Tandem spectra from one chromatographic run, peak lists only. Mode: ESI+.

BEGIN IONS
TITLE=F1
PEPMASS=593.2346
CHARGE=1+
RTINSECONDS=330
188.0704 999
227.0918 153
146.0598 108
155.0698 102
205.0975 94
269.0808 74
408.0406 28
END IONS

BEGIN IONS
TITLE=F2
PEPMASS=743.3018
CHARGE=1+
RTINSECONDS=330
188.0704 999
146.0596 123
205.0974 81
159.0916 32
420.2024 25
686.3219 25
402.0282 23
END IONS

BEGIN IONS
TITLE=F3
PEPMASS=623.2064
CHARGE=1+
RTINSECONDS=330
188.0705 999
299.0921 542
146.0598 106
205.0969 80
159.0910 33
144.0793 21
END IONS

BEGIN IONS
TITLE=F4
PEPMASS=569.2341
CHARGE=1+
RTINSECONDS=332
188.0705 999
205.0979 101
146.0599 93
189.0733 29
317.1874 25
402.3195 24
END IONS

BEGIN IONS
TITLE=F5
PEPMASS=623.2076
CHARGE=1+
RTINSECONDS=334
188.0704 999
299.0918 119
146.0597 112
205.0971 92
159.0917 23
118.0646 21
END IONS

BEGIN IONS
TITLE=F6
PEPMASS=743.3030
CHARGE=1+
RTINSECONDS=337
188.0705 999
146.0596 100
205.0971 99
159.0910 24
END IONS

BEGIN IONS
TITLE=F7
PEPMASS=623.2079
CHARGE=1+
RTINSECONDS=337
188.0704 999
299.0925 113
146.0598 105
205.0975 84
159.0908 28
189.0723 24
109.9463 21
366.8664 21
END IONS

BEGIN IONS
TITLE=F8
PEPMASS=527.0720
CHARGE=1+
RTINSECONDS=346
275.9925 999
188.0705 327
378.0244 245
277.0005 111
215.9709 94
123.0435 87
271.9974 72
290.0092 65
311.9932 57
349.0235 55
209.9617 52
205.0950 49
245.1057 45
521.8205 44
192.1964 43
187.9757 42
146.0594 39
END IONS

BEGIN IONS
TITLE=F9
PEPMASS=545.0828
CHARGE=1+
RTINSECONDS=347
275.9926 999
246.9922 349
294.0034 224
123.0435 220
233.9818 200
215.9707 134
277.0015 130
185.9602 109
258.9921 102
199.9764 90
173.9607 85
265.0044 83
203.9718 75
235.9761 64
257.9815 48
174.9673 46
532.5145 45
197.9600 44
253.9846 43
405.1535 41
401.8715 38
229.9522 38
91.9500 37
END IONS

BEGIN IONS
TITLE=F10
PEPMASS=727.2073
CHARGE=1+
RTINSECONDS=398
151.0385 999
205.8938 64
348.7050 63
316.1093 55
END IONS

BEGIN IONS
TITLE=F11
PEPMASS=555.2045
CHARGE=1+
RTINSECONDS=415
300.1091 999
216.0878 490
393.1516 192
240.0869 66
343.1160 61
375.1429 56
230.1038 52
268.0836 44
524.1718 44
91.8752 36
97.9422 31
END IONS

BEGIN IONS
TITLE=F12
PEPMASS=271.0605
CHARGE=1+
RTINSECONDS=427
271.0600 999
181.0313 64
149.0596 56
113.9032 40
END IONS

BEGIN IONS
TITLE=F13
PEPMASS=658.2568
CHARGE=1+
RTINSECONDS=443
220.1191 999
136.0614 265
202.1085 203
526.2170 115
97.0280 35
127.0389 34
220.1436 34
592.6691 32
648.3082 31
279.9641 28
352.1632 28
509.6732 28
145.0493 27
203.8009 26
END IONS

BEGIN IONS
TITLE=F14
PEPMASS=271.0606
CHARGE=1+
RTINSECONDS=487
271.0600 999
181.0313 143
121.0281 39
149.0597 30
116.8762 19
104.8497 18
135.8905 16
157.9328 16
END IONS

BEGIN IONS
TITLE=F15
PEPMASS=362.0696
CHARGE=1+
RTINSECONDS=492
362.0698 999
318.0431 727
234.0220 559
276.0327 499
300.0325 288
206.0269 278
151.0385 68
123.0426 57
258.0187 52
339.4186 50
86.0955 50
112.1216 50
103.0729 43
END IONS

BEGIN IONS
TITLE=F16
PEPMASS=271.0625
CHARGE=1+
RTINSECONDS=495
271.0604 999
181.0318 814
121.0284 233
149.0598 197
145.0647 100
139.0213 39
179.0527 38
89.0053 27
103.0541 22
125.0060 20
153.0370 20
253.0486 19
181.0048 16
END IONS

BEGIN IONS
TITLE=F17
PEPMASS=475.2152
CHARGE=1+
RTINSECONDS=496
475.2155 999
329.1577 265
195.1259 37
240.8157 33
END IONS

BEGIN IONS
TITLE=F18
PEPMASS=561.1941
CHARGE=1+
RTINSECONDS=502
131.0488 999
185.0573 894
561.1968 635
163.0751 473
203.0526 333
161.0594 246
219.0625 211
383.1482 198
381.1310 148
202.0602 145
201.0361 97
364.1139 91
351.1211 77
186.0642 46
103.0545 35
553.3186 33
133.0654 33
399.1437 32
505.4796 28
168.8416 28
441.8793 26
END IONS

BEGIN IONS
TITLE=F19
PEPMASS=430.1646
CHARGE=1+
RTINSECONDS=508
198.0219 999
160.0060 363
252.0691 101
214.0533 73
98.0597 64
182.0270 46
198.0428 41
180.0121 32
270.0825 30
234.0576 21
END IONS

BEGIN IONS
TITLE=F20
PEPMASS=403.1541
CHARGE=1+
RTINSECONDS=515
198.0219 999
160.0060 423
252.0678 68
180.0109 58
201.0553 51
198.0426 40
214.0526 37
END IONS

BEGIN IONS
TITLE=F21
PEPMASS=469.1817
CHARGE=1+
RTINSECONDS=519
191.0814 999
307.1294 603
325.1403 122
289.1167 89
175.0873 36
99.0434 34
327.6926 30
277.8097 26
81.0333 26
85.8775 25
127.0387 24
END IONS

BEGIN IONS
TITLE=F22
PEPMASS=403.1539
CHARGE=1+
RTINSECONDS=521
198.0219 999
160.0060 418
270.0800 62
252.0704 51
214.0532 47
180.0113 44
198.0428 42
182.0265 36
161.0591 29
201.0539 27
359.1708 26
210.0221 24
END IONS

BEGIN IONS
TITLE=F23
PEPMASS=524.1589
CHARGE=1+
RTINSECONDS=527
223.0596 999
201.0544 226
353.1033 112
119.0487 84
163.0383 83
195.0638 67
180.0406 65
179.0691 65
147.0436 57
311.7881 51
340.3891 48
137.0602 48
258.2986 48
459.9154 47
END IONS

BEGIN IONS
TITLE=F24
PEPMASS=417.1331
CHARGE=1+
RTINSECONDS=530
198.0216 999
160.0059 435
167.0702 147
255.0652 137
252.0694 86
214.0522 81
169.0488 76
193.0846 59
181.0490 38
205.0857 37
200.2334 37
END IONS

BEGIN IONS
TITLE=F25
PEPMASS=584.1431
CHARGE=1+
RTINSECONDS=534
254.0478 999
153.0179 130
209.0264 106
208.0423 70
270.0800 36
END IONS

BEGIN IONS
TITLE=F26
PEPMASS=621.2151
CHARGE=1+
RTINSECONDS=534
232.0704 999
621.2175 680
233.0781 322
407.1327 191
185.0418 171
395.1325 170
411.1275 161
203.0519 101
201.0365 92
113.0202 65
381.1184 64
591.1983 54
217.0480 46
219.0635 45
231.0632 41
573.1954 40
177.0547 36
157.0481 31
96.9654 26
END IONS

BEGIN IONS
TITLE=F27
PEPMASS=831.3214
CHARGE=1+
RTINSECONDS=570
137.0592 999
285.1117 318
297.1120 269
283.0960 162
175.0747 140
253.0860 139
163.0751 131
151.0746 130
349.1445 130
335.1275 122
323.1263 114
321.1124 110
161.0594 105
267.1019 103
265.0863 100
279.1010 99
227.1055 98
309.1117 98
359.1269 92
201.0907 91
319.1335 90
187.0755 87
347.1301 86
225.0912 81
251.1063 81
215.1084 80
365.1400 74
337.1438 73
299.1269 71
317.1168 68
438.2613 68
389.1381 67
361.1449 65
281.1172 65
221.0600 63
277.0877 62
END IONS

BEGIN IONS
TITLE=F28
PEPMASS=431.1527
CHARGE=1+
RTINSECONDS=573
269.0807 999
271.0421 258
183.0989 138
387.1640 64
227.0521 52
165.0884 45
167.0307 40
136.1445 33
329.8780 31
269.1088 24
END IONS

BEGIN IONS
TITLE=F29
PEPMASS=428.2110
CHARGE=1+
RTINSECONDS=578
271.1690 999
191.1061 388
231.1376 282
205.1217 159
249.1483 152
219.1377 117
203.1426 79
187.1111 47
189.1274 39
229.1591 38
123.0800 38
179.1063 34
233.1167 34
185.1322 33
211.1481 31
147.0805 29
289.1807 28
271.1345 25
271.2037 25
141.0913 24
159.1171 20
END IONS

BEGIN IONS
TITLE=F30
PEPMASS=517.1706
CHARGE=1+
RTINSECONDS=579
201.0545 999
305.0814 231
269.0814 174
325.1082 169
202.0599 140
337.1078 139
307.0974 117
175.0388 116
137.0592 110
177.0548 94
277.0863 83
293.0821 81
355.1177 80
265.0871 76
499.1617 53
322.0849 52
290.0583 45
231.0658 44
309.1103 40
179.0706 37
81.0330 36
147.0435 35
109.0279 34
119.0489 33
203.0712 32
213.0549 30
292.0747 29
251.0715 28
189.0544 26
289.0859 25
249.0923 25
297.1126 24
311.0902 22
279.1007 22
85.0281 21
151.0752 21
END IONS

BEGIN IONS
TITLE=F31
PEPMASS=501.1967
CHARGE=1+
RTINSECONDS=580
235.1337 999
253.1444 773
163.1122 342
307.0977 188
177.0550 129
205.1225 117
189.1271 82
217.1234 77
289.0857 53
321.1100 48
235.1593 45
207.1382 44
127.0393 42
317.2540 41
177.1277 39
297.0753 37
225.0076 37
179.0710 36
187.0777 36
END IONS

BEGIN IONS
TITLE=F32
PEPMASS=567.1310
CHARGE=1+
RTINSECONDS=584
153.0182 999
301.0709 311
320.0678 139
549.1169 78
195.0286 73
127.0389 58
109.0283 40
261.0396 39
85.0283 34
159.0286 31
219.0285 31
193.0498 28
534.0936 28
177.0178 27
521.1229 25
322.0472 22
END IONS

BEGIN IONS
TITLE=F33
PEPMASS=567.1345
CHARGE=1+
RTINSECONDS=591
153.0181 999
301.0718 247
153.0546 150
179.0702 69
127.0385 50
167.0703 46
151.0387 41
177.0540 36
147.0444 26
321.1133 21
195.0293 20
END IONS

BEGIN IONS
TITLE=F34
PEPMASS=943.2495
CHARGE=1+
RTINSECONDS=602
153.0182 999
601.1389 272
341.1034 270
219.0293 197
191.0341 178
179.0339 110
261.0402 98
195.0290 96
517.1171 85
177.0184 80
279.0509 70
493.1170 70
297.0625 59
249.0406 56
367.0842 51
449.1255 35
625.1417 30
679.1463 28
171.0296 25
299.0902 24
315.0886 23
451.1029 22
END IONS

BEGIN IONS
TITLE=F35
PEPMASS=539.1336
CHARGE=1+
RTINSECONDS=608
414.1098 999
269.0807 618
399.0862 439
539.1328 180
271.0590 173
413.1047 61
352.1185 46
128.0452 40
122.9527 39
END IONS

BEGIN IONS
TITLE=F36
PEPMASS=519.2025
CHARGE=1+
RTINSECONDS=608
271.0600 999
137.0591 240
265.0858 143
175.0747 132
297.1121 120
187.0749 116
161.0590 86
199.0750 73
285.1119 55
303.1017 52
335.1285 41
411.1595 36
277.0860 36
321.1121 35
237.0911 34
289.0863 33
309.1115 28
133.0642 26
293.1172 25
253.0863 24
315.1021 24
291.1014 23
217.1224 23
249.0908 23
261.0898 23
283.0959 22
310.1185 21
END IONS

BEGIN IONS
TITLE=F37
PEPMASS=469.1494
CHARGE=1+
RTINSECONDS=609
307.1901 999
97.0278 283
137.0590 195
201.0540 191
219.0646 171
167.0331 110
261.1847 102
303.0650 95
272.1035 92
231.0657 82
269.0812 71
333.1517 69
149.0233 68
284.1050 67
335.0912 60
337.1061 59
289.1812 58
241.0850 58
331.1731 53
277.0862 51
253.0840 50
204.0430 50
175.0743 49
365.1394 42
233.1174 42
321.0770 41
257.0787 40
213.0911 39
373.1051 38
161.0600 37
349.1063 36
173.0589 33
317.1160 32
159.1134 31
171.0749 29
285.0883 28
END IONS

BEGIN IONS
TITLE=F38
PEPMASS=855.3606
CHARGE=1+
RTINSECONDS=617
397.1467 999
293.1356 401
353.1567 181
249.1456 161
481.2047 136
437.2144 97
311.1451 66
335.1480 24
395.1990 24
END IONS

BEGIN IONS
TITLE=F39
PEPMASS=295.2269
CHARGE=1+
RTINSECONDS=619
147.0437 999
207.0800 162
235.0747 118
119.0489 106
234.0668 95
252.0784 57
262.0633 48
189.0684 46
263.0714 44
81.0693 35
END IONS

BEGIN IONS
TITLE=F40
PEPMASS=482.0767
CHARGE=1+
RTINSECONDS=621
179.9968 999
116.0524 729
299.0380 113
315.0324 103
88.0213 84
316.0404 68
137.0231 60
172.0518 29
245.3058 29
END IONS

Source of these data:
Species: Sorghum bicolor
Instrument: Orbitrap Fusion
Strain: accession PI29
Method: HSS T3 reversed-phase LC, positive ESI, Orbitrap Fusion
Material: root
Title: Sorghum Root Metabolomics
Keywords: Sorghum, root, plant
Accession: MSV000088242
